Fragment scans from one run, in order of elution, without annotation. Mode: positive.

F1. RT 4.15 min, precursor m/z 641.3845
133.085,100
89.060,66
177.111,33
101.058,12
131.069,10
87.042,10
145.084,9
134.088,8
124.082,5
175.094,5
221.136,5
127.072,5
161.096,4
139.084,4
283.180,4
639.346,4
107.067,4
88.048,4

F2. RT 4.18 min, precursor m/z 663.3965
133.085,100
89.059,56
177.110,37
131.067,12
87.042,10
175.096,9
145.086,8
101.059,7
622.030,7
221.138,6
155.097,5
283.169,4
146.094,4
64.042,4
660.363,4

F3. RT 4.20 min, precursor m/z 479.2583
479.258,100
477.584,23
477.253,23
89.060,8
133.086,7
277.097,6
233.069,6
437.237,4
189.041,4
177.111,4
405.208,3
321.120,3
361.185,3
207.056,3
393.211,3
463.245,2
476.321,2
449.235,2

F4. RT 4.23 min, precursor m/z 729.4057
729.406,100
726.397,3
133.083,3
726.899,3
89.059,2
177.110,1
569.317,1
144.076,1
437.231,1
613.341,1
657.366,1
525.289,1
727.406,1
581.313,1
701.390,1
393.211,1
481.259,1
570.318,1
713.398,1

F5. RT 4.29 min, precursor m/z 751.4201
751.420,100
133.084,40
89.060,14
177.113,11
175.095,8
221.135,5
131.067,5
129.051,5
145.083,4
265.164,4
188.105,4
591.988,4
87.045,4

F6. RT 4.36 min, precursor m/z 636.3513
636.353,100
634.347,21
634.010,19
634.681,15
133.085,14
89.059,8
567.308,6
613.347,4
277.091,4
393.206,4
166.089,4
437.235,4
581.310,4
493.258,4
349.182,3
572.637,3
177.115,3

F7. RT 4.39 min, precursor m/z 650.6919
650.691,100
133.085,41
89.059,26
649.015,25
648.689,20
481.271,18
569.316,15
525.285,15
177.112,12
393.209,11
305.152,11
613.343,11
625.342,9
175.094,9
582.303,9
349.182,9
581.992,9
437.241,7

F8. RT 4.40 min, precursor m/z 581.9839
581.984,100
579.982,23
133.085,18
89.060,13
580.323,10
144.076,9
437.233,7
525.282,7
481.264,5
177.112,5
569.306,5
570.316,4
537.288,4
493.265,4

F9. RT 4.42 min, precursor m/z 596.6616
596.660,100
594.653,19
594.993,15
133.085,12
569.315,7
177.112,6
481.270,5
578.811,5
525.289,5
449.233,4
437.225,4
581.311,4

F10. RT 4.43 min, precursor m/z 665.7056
431.179,100
432.181,21
665.700,15
133.085,15
425.165,10
89.059,7
663.354,6
622.029,6
287.068,5
433.183,4
663.700,3
657.370,3
525.290,3
545.095,3
134.087,3

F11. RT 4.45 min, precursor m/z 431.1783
431.178,100
124.937,15
287.063,13
185.114,4
288.067,1

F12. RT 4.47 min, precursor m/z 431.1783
431.178,100
124.937,15
287.063,15
185.113,5
288.065,1
305.078,1
163.070,1
429.149,1

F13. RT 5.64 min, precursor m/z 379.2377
105.033,100
137.131,25
122.059,24
258.185,19
154.158,18
379.236,14
134.059,8
106.037,8
95.084,6
259.187,3
257.200,3
155.162,2
138.135,2
123.064,2

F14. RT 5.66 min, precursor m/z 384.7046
149.022,100
166.050,25
137.131,21
148.040,14
284.160,9
150.024,8
121.027,7
301.191,6
133.031,5
225.110,5

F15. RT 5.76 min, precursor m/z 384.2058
149.022,100
284.162,18
166.049,18
137.131,17
154.160,13
150.029,11
148.036,11
121.027,10
165.068,6
138.134,6
80.946,6

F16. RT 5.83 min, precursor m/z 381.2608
381.261,100
171.061,57
173.077,16
172.064,2

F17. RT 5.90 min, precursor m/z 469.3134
469.313,100
259.114,42
171.061,6
260.122,5
261.130,4
467.296,4
173.076,3
402.224,2

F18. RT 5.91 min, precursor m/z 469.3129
469.314,100
259.115,46
215.087,9
171.061,9
261.129,8
173.077,6
260.116,5
217.103,3
321.241,2
127.037,2
467.298,2
363.248,1
262.930,1

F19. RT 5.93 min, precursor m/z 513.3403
513.339,100
303.140,30
215.088,10
171.064,5
304.142,4
511.335,4
305.149,4
259.115,3
217.102,3
349.022,3
306.165,3
311.125,2
233.073,2

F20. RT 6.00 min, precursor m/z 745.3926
745.394,100
744.450,2

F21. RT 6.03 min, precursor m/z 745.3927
745.394,100
288.917,3

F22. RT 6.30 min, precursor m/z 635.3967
635.400,100
307.260,4

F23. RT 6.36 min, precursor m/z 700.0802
700.075,100
307.264,18
133.086,11
144.076,8
158.963,8
644.021,7
613.352,7
656.050,6
569.309,6
698.058,6

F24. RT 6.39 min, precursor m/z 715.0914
715.092,100
307.266,13
670.727,10
713.465,5
700.415,5
133.081,5
671.402,5
713.403,5
712.772,4
713.075,4

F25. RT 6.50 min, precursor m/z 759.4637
759.462,100
307.263,10
308.265,2
133.085,2
89.058,2
756.961,1
693.423,1
177.111,1
140.068,1
693.922,1
525.284,1
87.043,1
437.223,1
756.112,1
226.947,1
734.094,1
158.964,1
569.317,1
756.457,1
734.444,1

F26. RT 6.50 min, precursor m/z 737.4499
737.447,100
307.263,11
734.433,5
133.084,4
734.105,3
734.774,3
200.952,2
734.939,1
671.408,1
690.409,1
308.265,1
177.110,1
245.222,1
89.059,1
671.914,1
263.240,1
569.312,1
735.437,1
131.069,1
221.139,1
525.293,1
672.399,1

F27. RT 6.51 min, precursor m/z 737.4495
737.448,100
307.261,9
734.440,4
133.084,4
308.265,3
734.766,3
177.110,2
734.104,2
89.060,2
671.406,1
735.437,1
690.402,1
245.226,1
734.945,1
719.423,1
109.100,1
671.913,1
95.085,1
680.888,1
263.238,1
93.069,1
719.757,1

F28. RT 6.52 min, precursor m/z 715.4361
715.434,100
307.263,11
133.085,4
89.059,3
308.266,3
712.427,2
690.408,2
177.112,2
690.743,2
712.932,1
690.073,1
649.397,1
646.052,1
675.404,1
649.899,1
123.118,1
646.388,1
226.950,1
81.069,1
263.236,1
625.340,1
676.068,1

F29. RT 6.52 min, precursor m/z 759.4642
759.461,100
307.263,10
693.425,2
308.265,2
133.084,2
693.920,2
756.447,1
89.058,1
177.110,1
756.953,1
757.459,1
95.082,1
715.441,1
226.953,1
123.116,1
109.100,1
131.074,1

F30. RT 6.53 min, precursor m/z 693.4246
693.422,100
690.410,18
307.263,13
690.743,10
690.073,8
691.409,4
691.079,4
133.085,3
89.059,3
177.111,3
690.913,2
308.264,2
646.381,2
646.051,2
675.726,2
226.949,2
676.063,2
646.719,2
675.399,1
81.071,1
676.397,1
627.375,1

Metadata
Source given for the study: Marine Sediment
Acquired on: impact
Method: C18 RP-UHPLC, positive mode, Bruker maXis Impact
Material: marine reef sediment
Extract: 50% methanol
Dataset: SEED Sediment Samples Dec 2018
Repository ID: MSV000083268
